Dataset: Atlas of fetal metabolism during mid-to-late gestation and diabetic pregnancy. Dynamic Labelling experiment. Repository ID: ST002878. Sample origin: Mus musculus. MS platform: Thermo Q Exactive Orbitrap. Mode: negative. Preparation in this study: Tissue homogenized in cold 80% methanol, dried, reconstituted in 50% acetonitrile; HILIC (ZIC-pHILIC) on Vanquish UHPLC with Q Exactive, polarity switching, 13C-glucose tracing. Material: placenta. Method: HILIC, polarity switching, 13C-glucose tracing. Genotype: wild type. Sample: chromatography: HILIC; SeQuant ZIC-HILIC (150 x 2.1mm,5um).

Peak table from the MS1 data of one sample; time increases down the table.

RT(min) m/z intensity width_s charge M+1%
1.59 227.165 1.1e5 16 - -
1.59 653.299 6.7e4 13 - -
1.64 764.520 1.6e5 9 - -
1.64 774.540 1.5e5 18 - -
1.64 772.524 1.3e5 9 - -
1.64 773.531 1.1e5 13 - -
1.64 241.143 1.1e5 30 - -
1.64 249.148 1.1e5 24 - -
1.64 221.154 1.1e5 21 - -
1.64 195.138 1.1e5 18 - -
1.70 169.122 1.2e5 21 - -
1.70 187.133 1.2e5 18 - -
1.70 571.287 1.1e5 12 - -
1.75 894.583 1.7e5 18 - -
1.75 890.552 1.2e5 12 - -
1.75 199.133 1.1e5 18 - -
1.75 134.893 1.0e5 24 - -
1.75 841.540 9.2e4 12 - -
1.75 177.091 7.9e4 34 - -
1.75 852.572 6.3e4 15 - -
1.75 257.138 5.5e4 21 - -
1.75 227.128 5.3e4 24 - -
1.75 221.117 4.9e4 18 - -
1.79 395.243 1.4e5 15 - -
1.79 290.212 1.4e5 12 - -
1.79 464.313 1.3e5 15 - -
1.79 185.117 9.7e4 27 - -
1.79 145.049 9.5e4 18 - -
1.79 141.091 8.9e4 31 - -
1.79 198.112 5.5e4 15 - -
1.79 125.096 4.1e4 24 - -
1.79 163.060 3.3e4 21 - -
1.84 431.133 1.6e5 12 - -
1.84 308.222 1.6e5 12 - -
1.84 616.469 1.3e5 15 - -
1.84 156.102 1.3e5 24 - -
1.84 159.101 1.1e5 15 - -
1.84 280.318 1.0e5 12 - -
1.84 816.537 9.1e4 18 - -
1.84 208.133 7.8e4 15 - -
1.89 182.154 1.6e5 15 - -
1.89 151.039 1.3e5 24 - -
1.89 183.101 8.8e4 21 - -
1.89 215.091 8.2e4 16 - -
1.89 142.086 5.9e4 19 - -
1.89 196.133 5.8e4 15 - -
1.89 241.107 4.3e4 16 - -
1.89 211.096 4.0e4 21 - -
1.94 155.070 1.2e5 13 - -
1.94 419.255 1.1e5 13 - -
1.94 160.096 1.1e5 13 - -
1.94 99.044 8.9e4 21 - -
1.94 184.133 8.6e4 24 - -
1.94 199.096 7.9e4 16 - -
1.94 142.122 7.9e4 13 - -
1.94 187.096 5.9e4 40 - -
1.94 240.123 4.4e4 13 - -
1.94 153.091 4.4e4 16 - -
1.94 243.087 3.4e4 19 - -
1.94 197.081 3.4e4 16 - -
1.99 157.086 1.3e5 18 - -
1.99 271.227 9.2e4 16 - -
1.99 381.202 7.7e4 33 - -
1.99 173.117 7.3e4 21 - -
1.99 201.076 6.5e4 13 - -
1.99 169.086 5.0e4 37 - -
1.99 152.034 3.0e4 63 - -
2.05 347.221 1.1e5 13 - -
2.05 185.081 8.2e4 43 - -
2.05 107.049 7.6e4 37 - -
2.05 201.112 6.8e4 24 - -
2.05 187.060 5.6e4 13 - -
2.05 145.122 4.4e4 10 - -
2.05 127.039 2.6e4 33 - -
2.10 187.107 1.7e5 10 - -
2.10 152.070 6.1e4 32 - -
2.10 451.089 5.7e4 19 - -
2.10 156.065 5.6e4 16 - -
2.10 469.098 5.2e4 10 - -
2.10 173.044 4.0e4 30 - -
2.10 159.065 3.2e4 117 - -
2.10 158.117 3.1e4 26 - -
2.15 506.830 1.6e5 37 - -
2.15 612.794 1.5e5 33 - -
2.15 194.905 1.2e5 73 - -
2.15 347.884 1.2e5 26 - -
2.15 367.880 1.1e5 26 - -
2.15 824.723 1.1e5 33 - -
2.15 343.895 1.0e5 106 - -
2.15 546.823 9.9e4 33 - -
2.15 144.044 8.4e4 20 - -
2.15 718.758 7.1e4 34 - -
2.15 209.089 6.3e4 39 - -
2.15 930.687 6.1e4 27 - -
2.15 166.060 4.4e4 74 - -
2.15 559.812 4.0e4 13 - -
2.15 523.938 3.8e4 100 - -
2.15 99.924 3.5e4 89 - -
2.15 225.160 3.1e4 16 - -
2.15 665.777 2.9e4 20 - -
